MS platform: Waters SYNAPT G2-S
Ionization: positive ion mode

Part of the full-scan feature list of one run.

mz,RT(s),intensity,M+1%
262.134,330,2.9e2,-
181.103,330,2.7e2,-
209.923,330,2.4e2,-
384.267,330,1.5e2,-
187.123,331,1.8e2,-
139.956,331,1.2e2,-
191.936,331,3.4e2,-
429.245,331,2.4e2,-
163.107,331,1.5e2,-
142.960,332,2.0e2,-
135.986,332,1.8e2,-
247.891,332,1.7e2,-
134.935,332,1.7e2,-
232.941,332,1.2e2,-
96.965,332,9.0e1,-
194.930,332,8.7e1,-
161.008,333,4.2e2,-
301.079,333,3.4e2,-
192.937,333,2.3e2,-
204.111,333,2.2e2,-
172.971,333,2.0e2,-
136.925,333,2.0e2,-
90.970,333,1.5e2,-
125.101,333,1.3e2,-
95.966,333,2.5e2,-
275.106,333,1.3e2,-
141.929,333,1.2e2,-
383.264,334,1.4e2,-
133.094,335,1.7e2,-
179.913,335,1.5e2,-
243.081,335,1.4e2,-
231.118,335,4.1e2,-
109.963,335,1.8e2,-
140.955,335,1.4e2,-
82.006,335,1.4e2,-
143.955,335,1.3e2,-
126.981,335,8.6e1,-
143.952,336,2.5e2,-
199.175,336,1.8e2,-
233.076,336,1.1e2,-
187.089,336,1.7e2,-
208.939,336,1.6e2,-
130.961,337,2.3e2,-
140.996,337,1.7e2,-
163.033,337,1.5e2,-
231.114,337,1.3e2,-
170.924,337,9.7e1,-
183.108,337,4.0e2,-
156.036,337,3.8e2,-
281.100,337,2.2e2,-
136.106,337,2.1e2,-
218.104,337,1.7e2,-
100.925,337,1.4e2,-
429.254,337,1.4e2,-
199.088,337,1.2e2,-
103.949,337,1.1e2,-
225.108,338,1.8e2,-
284.237,338,2.9e2,-
145.029,338,2.4e2,-
270.916,338,9.2e1,-
114.959,339,2.4e2,-
312.325,339,2.4e2,-
229.136,339,1.8e2,-
88.974,339,1.2e2,-
114.963,341,2.7e2,-
208.941,341,2.2e2,-
118.079,341,1.8e2,-
89.933,341,2.1e2,-
184.879,342,2.0e2,-
140.960,342,1.7e2,-
140.954,342,1.6e2,-
157.995,342,2.0e2,-
166.953,343,3.0e2,-
312.330,343,2.9e2,-
194.115,343,2.7e2,-
189.017,343,2.1e2,-
192.935,343,1.1e2,-
130.058,344,9.6e1,-
184.989,344,2.3e2,-
293.110,344,2.2e2,-
138.959,344,2.1e2,-
222.123,344,1.8e2,-
201.882,344,1.7e2,-
156.956,344,9.2e1,-
192.944,345,4.5e2,-
190.928,345,3.7e2,-
239.147,345,3.2e2,-
275.049,345,2.4e2,-
279.864,345,2.3e2,-
204.113,345,1.9e2,-
149.019,346,3.5e2,-
161.091,346,2.9e2,-
211.092,346,2.0e2,-
103.949,346,1.5e2,-
142.960,347,2.3e2,-
179.060,347,2.1e2,-
127.972,347,1.6e2,-
355.074,347,1.1e2,-
95.966,347,2.2e2,-
168.949,347,1.6e2,-
